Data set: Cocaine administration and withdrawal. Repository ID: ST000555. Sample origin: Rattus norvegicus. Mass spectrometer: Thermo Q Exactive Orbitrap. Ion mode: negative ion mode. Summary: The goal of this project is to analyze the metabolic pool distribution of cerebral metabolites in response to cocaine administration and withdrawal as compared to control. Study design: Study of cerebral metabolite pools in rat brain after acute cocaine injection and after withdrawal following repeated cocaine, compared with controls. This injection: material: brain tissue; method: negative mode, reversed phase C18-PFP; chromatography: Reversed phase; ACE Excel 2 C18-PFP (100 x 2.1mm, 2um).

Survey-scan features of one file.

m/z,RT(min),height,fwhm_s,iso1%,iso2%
777.3,6.19,1.1e4,7,-,-
369.5,6.19,1.1e4,3,-,-
732.0,6.19,1.1e4,2,-,-
319.3,6.19,9.8e3,3,-,-
951.4,6.19,9.7e3,10,-,-
327.2,6.19,7.9e3,4,-,-
713.5,6.19,7.9e3,3,-,-
955.3,6.19,7.9e3,8,-,-
997.5,6.19,7.8e3,10,-,-
780.8,6.19,7.6e3,4,-,-
418.4,6.19,7.2e3,4,-,-
563.6,6.19,7.1e3,6,-,-
382.6,6.19,6.4e3,3,-,-
750.6,6.19,6.4e3,8,-,-
809.8,6.20,2.9e4,5,-,-
897.4,6.20,2.4e4,5,-,-
885.3,6.20,2.2e4,6,72,-
896.7,6.20,1.9e4,12,-,-
930.1,6.20,1.8e4,5,55,-
927.9,6.20,1.7e4,4,-,-
739.5,6.20,1.1e4,5,-,-
814.1,6.20,9.6e3,6,-,-
728.7,6.20,9.5e3,12,-,-
308.6,6.20,8.9e3,5,-,-
946.0,6.20,7.6e3,6,-,-
817.8,6.20,7.3e3,4,-,-
799.1,6.20,2.6e4,9,-,-
972.9,6.20,1.9e4,3,-,-
811.7,6.20,1.3e4,6,-,-
990.8,6.20,1.1e4,2,52,-
858.4,6.20,1.0e4,6,-,-
665.8,6.20,9.6e3,5,-,-
322.4,6.20,7.9e3,5,-,-
391.8,6.20,7.0e3,4,-,-
405.6,6.20,6.8e3,3,-,-
840.3,6.20,6.7e3,4,-,-
914.6,6.21,2.5e4,5,80,-
441.4,6.21,2.0e4,2,29,-
688.7,6.21,1.6e4,9,54,-
859.5,6.21,1.6e4,4,-,-
969.8,6.21,1.4e4,3,-,-
980.3,6.21,1.4e4,11,-,-
972.4,6.21,1.4e4,10,-,-
966.7,6.21,1.0e4,8,-,-
711.6,6.21,1.0e4,3,-,-
729.7,6.21,8.8e3,4,-,-
971.3,6.21,8.6e3,5,-,-
741.5,6.21,8.2e3,4,-,-
606.9,6.21,7.1e3,6,-,-
800.1,6.22,2.8e4,7,-,-
738.5,6.22,2.2e4,6,44,-
885.7,6.22,2.1e4,7,-,-
536.6,6.22,2.0e4,4,-,-
938.3,6.22,1.7e4,9,-,-
842.3,6.22,1.6e4,4,47,-
684.5,6.22,1.1e4,8,-,-
917.9,6.22,8.6e3,4,-,-
755.1,6.22,7.0e3,5,-,-
880.9,6.22,6.9e3,8,-,-
396.6,6.22,6.5e3,4,-,-
888.5,6.23,2.9e4,11,-,-
822.1,6.23,2.2e4,4,74,-
425.2,6.23,1.2e4,4,38,-
995.1,6.23,1.1e4,3,-,-
912.3,6.23,9.6e3,6,-,-
920.6,6.23,9.1e3,3,-,-
869.0,6.23,6.4e3,4,-,-
687.6,6.23,3.6e4,6,-,-
923.2,6.23,1.4e4,7,-,-
936.6,6.23,1.1e4,2,-,-
989.1,6.23,1.0e4,3,-,-
967.4,6.23,9.4e3,3,-,-
731.5,6.23,8.9e3,4,-,-
712.6,6.23,8.0e3,4,-,-
828.5,6.23,7.2e3,4,-,-
893.5,6.23,6.5e3,3,-,-
796.0,6.23,6.4e3,5,-,-
810.8,6.24,2.5e4,3,-,-
904.3,6.24,2.2e4,3,-,-
938.7,6.24,1.7e4,3,88,-
862.4,6.24,1.7e4,4,-,-
397.1,6.24,1.5e4,3,-,-
884.6,6.24,1.4e4,5,-,-
979.3,6.24,1.3e4,3,-,-
924.9,6.24,1.3e4,4,-,-
956.3,6.24,1.1e4,7,67,-
960.6,6.24,1.1e4,6,-,-
994.1,6.24,1.0e4,3,-,-
906.5,6.24,9.8e3,3,-,-
883.4,6.24,8.6e3,3,-,-
326.9,6.24,8.0e3,3,-,-
699.5,6.24,7.6e3,5,-,-
983.6,6.24,6.4e3,4,-,-
537.6,6.24,6.3e3,8,56,-
566.7,6.24,6.0e3,11,-,-
398.2,6.25,3.4e4,2,-,-
373.0,6.25,2.0e4,2,28,-
339.4,6.25,1.6e4,2,-,-
329.3,6.25,1.5e4,3,-,-
937.8,6.25,1.3e4,3,-,-
